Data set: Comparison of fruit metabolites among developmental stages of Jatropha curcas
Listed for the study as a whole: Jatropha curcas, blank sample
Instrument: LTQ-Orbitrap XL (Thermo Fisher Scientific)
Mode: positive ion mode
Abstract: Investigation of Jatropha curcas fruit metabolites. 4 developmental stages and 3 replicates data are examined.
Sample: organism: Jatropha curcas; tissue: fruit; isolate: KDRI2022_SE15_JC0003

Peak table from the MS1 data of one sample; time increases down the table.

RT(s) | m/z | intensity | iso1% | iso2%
1145 | 344.134 | 4.9e4 | - | -
1147 | 169.050 | 1.5e5 | - | -
1147 | 819.089 | 1.3e5 | 46 | 13
1147 | 323.635 | 7.4e4 | - | -
1147 | 1006.138 | 6.4e4 | 42 | -
1147 | 398.177 | 4.5e4 | - | -
1147 | 613.176 | 3.9e4 | 35 | -
1149 | 871.266 | 1.7e5 | 44 | -
1149 | 439.082 | 1.2e5 | - | -
1149 | 431.250 | 6.1e4 | - | -
1149 | 579.150 | 5.3e4 | - | -
1151 | 352.187 | 6.4e4 | - | -
1153 | 507.108 | 3.4e5 | 23 | -
1153 | 419.134 | 3.2e5 | 22 | -
1153 | 805.256 | 2.7e5 | 37 | -
1153 | 890.309 | 2.5e5 | 47 | -
1153 | 567.166 | 1.2e5 | 23 | -
1153 | 456.118 | 1.1e5 | - | -
1153 | 525.119 | 1.1e5 | - | -
1153 | 273.076 | 9.4e4 | - | -
1153 | 279.076 | 7.5e4 | - | -
1153 | 400.218 | 7.3e4 | 24 | -
1153 | 401.123 | 6.8e4 | - | -
1153 | 897.240 | 6.3e4 | 47 | -
1153 | 553.113 | 6.2e4 | - | -
1153 | 227.128 | 6.2e4 | - | -
1153 | 641.166 | 6.1e4 | - | -
1153 | 454.171 | 5.6e4 | - | -
1153 | 267.086 | 5.3e4 | - | -
1153 | 235.175 | 5.1e4 | - | -
1153 | 822.282 | 5.1e4 | - | -
1153 | 258.563 | 5.1e4 | - | -
1153 | 406.207 | 4.2e4 | - | -
1153 | 829.214 | 4.2e4 | - | -
1153 | 315.087 | 3.7e4 | - | -
1155 | 1028.484 | 1.3e5 | 103 | -
1155 | 324.643 | 6.2e4 | - | -
1155 | 182.985 | 6.0e4 | - | -
1155 | 167.013 | 4.7e4 | - | -
1156 | 797.047 | 2.9e5 | 34 | -
1156 | 725.208 | 1.1e5 | 42 | -
1156 | 1073.241 | 1.1e5 | 48 | -
1156 | 1389.228 | 8.8e4 | 73 | 26
1156 | 984.096 | 6.1e4 | - | -
1156 | 931.105 | 5.8e4 | 58 | -
1158 | 661.062 | 2.0e5 | - | -
1158 | 659.086 | 9.7e4 | - | -
1158 | 287.149 | 8.2e4 | - | -
1158 | 358.542 | 7.3e4 | - | -
1158 | 565.155 | 5.7e4 | - | -
1158 | 1128.966 | 4.7e4 | - | -
1160 | 145.050 | 4.6e5 | - | -
1160 | 467.155 | 2.9e5 | 25 | -
1160 | 1419.166 | 1.3e5 | 68 | 28
1160 | 855.271 | 5.9e4 | - | -
1160 | 814.572 | 4.5e4 | - | -
1162 | 364.656 | 4.5e5 | 34 | -
1162 | 840.697 | 1.2e5 | 79 | -
1162 | 858.308 | 1.1e5 | - | -
1162 | 516.535 | 1.1e5 | 64 | -
1162 | 508.546 | 1.1e5 | - | -
1163 | 975.072 | 2.5e5 | 46 | 14
1163 | 524.521 | 1.5e5 | 20 | -
1163 | 991.046 | 1.2e5 | - | -
1163 | 977.048 | 7.4e4 | - | -
1163 | 532.543 | 6.0e4 | 61 | -
1165 | 993.078 | 8.8e4 | - | -
1165 | 1176.004 | 6.2e4 | - | -
1165 | 1241.225 | 5.7e4 | 131 | -
1165 | 328.008 | 5.5e4 | - | -
1165 | 984.588 | 3.8e4 | 63 | -
1167 | 765.183 | 2.3e5 | 67 | -
1167 | 326.011 | 5.0e4 | - | -
1167 | 577.277 | 4.9e4 | - | -
1167 | 998.148 | 4.6e4 | 39 | -
1168 | 783.032 | 1.5e5 | 33 | -
1168 | 783.111 | 1.3e5 | - | -
1168 | 783.018 | 6.5e4 | - | -
1170 | 992.577 | 1.1e5 | 46 | -
1170 | 509.048 | 4.6e4 | - | -
1170 | 782.997 | 4.4e4 | - | -
1170 | 1176.337 | 3.9e4 | - | -
1170 | 1012.127 | 3.9e4 | 76 | -
1171 | 783.042 | 1.8e5 | 37 | 10
1171 | 537.048 | 1.7e5 | 48 | -
1171 | 1023.054 | 1.1e5 | 39 | -
1171 | 858.642 | 9.0e4 | - | -
1171 | 525.023 | 7.7e4 | - | -
1171 | 1286.457 | 6.8e4 | 145 | -
1171 | 992.049 | 4.6e4 | - | -
1173 | 145.050 | 4.3e5 | - | -
1173 | 187.126 | 1.3e5 | 10 | -
1173 | 857.974 | 1.1e5 | 45 | -
1173 | 654.130 | 5.6e4 | - | -
1173 | 1037.106 | 4.0e4 | - | -
1175 | 245.186 | 2.2e5 | - | -
1176 | 389.217 | 1.9e5 | 22 | -
1176 | 227.164 | 7.4e4 | - | -
1176 | 1133.093 | 6.9e4 | 53 | -
1176 | 603.532 | 5.2e4 | 69 | -
1176 | 1093.101 | 4.9e4 | 49 | -
1176 | 209.154 | 4.0e4 | - | -
1178 | 1111.111 | 3.8e5 | 51 | 17
1178 | 639.083 | 1.8e5 | 34 | -
1178 | 991.063 | 6.8e4 | - | -
1178 | 616.059 | 6.0e4 | 51 | -
1178 | 1170.149 | 5.7e4 | - | -
1178 | 910.647 | 5.1e4 | 86 | -
1178 | 1222.101 | 5.0e4 | - | -
1180 | 637.104 | 9.6e4 | 33 | -
1180 | 545.046 | 7.1e4 | 59 | -
1180 | 379.198 | 3.8e4 | - | -
1181 | 517.538 | 4.1e4 | - | -
1183 | 432.280 | 8.6e4 | - | -
1183 | 619.093 | 6.3e4 | 37 | -
1183 | 400.217 | 4.2e4 | - | -
1183 | 1037.169 | 3.8e4 | 55 | -
1185 | 977.111 | 2.6e5 | 48 | 16
1185 | 281.138 | 2.5e5 | 33 | -
1185 | 325.139 | 1.8e5 | - | -
1185 | 625.064 | 1.0e5 | 53 | -
1185 | 1151.104 | 7.5e4 | 59 | -
1185 | 537.550 | 6.4e4 | - | -
1185 | 195.065 | 5.7e4 | - | -
1185 | 421.203 | 5.1e4 | - | -
1185 | 916.985 | 4.5e4 | - | -
1185 | 1164.159 | 4.1e4 | 41 | -
1187 | 1129.122 | 4.6e5 | 55 | 21
1187 | 1189.180 | 1.1e5 | 55 | 29
1187 | 633.050 | 4.8e4 | 39 | -
1187 | 991.047 | 4.5e4 | 48 | -
1188 | 389.217 | 1.9e5 | 24 | -
1188 | 1240.112 | 4.8e4 | 61 | -
1188 | 1374.974 | 4.3e4 | - | -
1190 | 654.130 | 7.8e4 | 26 | -
1190 | 485.093 | 5.9e4 | - | -
1190 | 782.176 | 4.5e4 | - | -
1192 | 452.198 | 1.0e5 | 62 | -
1192 | 507.113 | 9.1e4 | - | -
1192 | 411.701 | 4.9e4 | - | -
1194 | 815.094 | 1.2e5 | 41 | -
1194 | 609.944 | 4.4e4 | - | -
1195 | 296.035 | 2.0e5 | - | -
1195 | 185.045 | 8.8e4 | - | -
1195 | 315.066 | 8.2e4 | - | -
1195 | 238.201 | 6.8e4 | - | -
1195 | 322.568 | 6.1e4 | - | -
1195 | 1103.085 | 5.0e4 | 50 | -
1195 | 255.008 | 4.1e4 | - | -
1195 | 374.229 | 3.8e4 | - | -
1197 | 1115.106 | 5.4e4 | 56 | -
1197 | 215.125 | 5.3e4 | - | -
1197 | 153.026 | 4.5e4 | - | -
1197 | 173.539 | 3.8e4 | - | -
1199 | 595.166 | 1.9e5 | 36 | -
1199 | 359.229 | 1.6e5 | - | -
1199 | 451.124 | 1.5e5 | 22 | -
1199 | 193.143 | 1.0e5 | - | -
1200 | 725.208 | 3.0e5 | 42 | -
1200 | 433.113 | 4.8e4 | - | -
1200 | 153.018 | 3.9e4 | - | -
1202 | 587.139 | 1.6e5 | 30 | -
1202 | 1152.138 | 1.3e5 | 49 | 21
1202 | 675.114 | 1.1e5 | 30 | -
1202 | 1209.294 | 8.9e4 | - | -
1202 | 627.132 | 6.9e4 | - | -
1202 | 332.218 | 4.1e4 | - | -
1204 | 622.177 | 4.2e5 | 28 | 5
1204 | 342.565 | 8.8e4 | - | -
1204 | 335.571 | 6.6e4 | - | -
1204 | 867.214 | 4.1e4 | 56 | -
1206 | 291.086 | 1.7e5 | - | -
1208 | 819.089 | 1.9e5 | - | -
1208 | 833.105 | 8.6e4 | 31 | -
1210 | 1006.137 | 1.2e5 | 53 | -
1210 | 864.311 | 9.2e4 | - | -
1210 | 339.108 | 7.6e4 | - | -
1210 | 1064.080 | 4.9e4 | 37 | -
1211 | 1009.056 | 7.4e4 | 44 | -
1211 | 801.043 | 6.6e4 | - | -
1211 | 147.044 | 5.3e4 | - | -
1213 | 546.054 | 1.7e5 | 15 | -
1213 | 525.540 | 7.4e4 | - | -
1213 | 335.134 | 4.8e4 | - | -
1213 | 1024.057 | 4.0e4 | - | -
1213 | 1295.463 | 4.0e4 | 181 | -
1213 | 554.541 | 3.8e4 | 50 | -
1215 | 993.082 | 1.7e5 | 44 | 17
1215 | 820.092 | 7.3e4 | - | -
1216 | 864.646 | 9.0e4 | - | -
1216 | 633.072 | 7.1e4 | 36 | -
1216 | 476.306 | 7.0e4 | - | -
1216 | 863.977 | 6.9e4 | - | -
1216 | 538.065 | 6.3e4 | 58 | -
1216 | 945.121 | 4.9e4 | 70 | -
1216 | 1156.133 | 4.5e4 | 60 | -
1216 | 533.526 | 4.4e4 | - | -
1218 | 969.085 | 1.2e5 | 47 | -
1218 | 546.555 | 7.2e4 | 37 | -
1218 | 316.223 | 4.9e4 | - | -
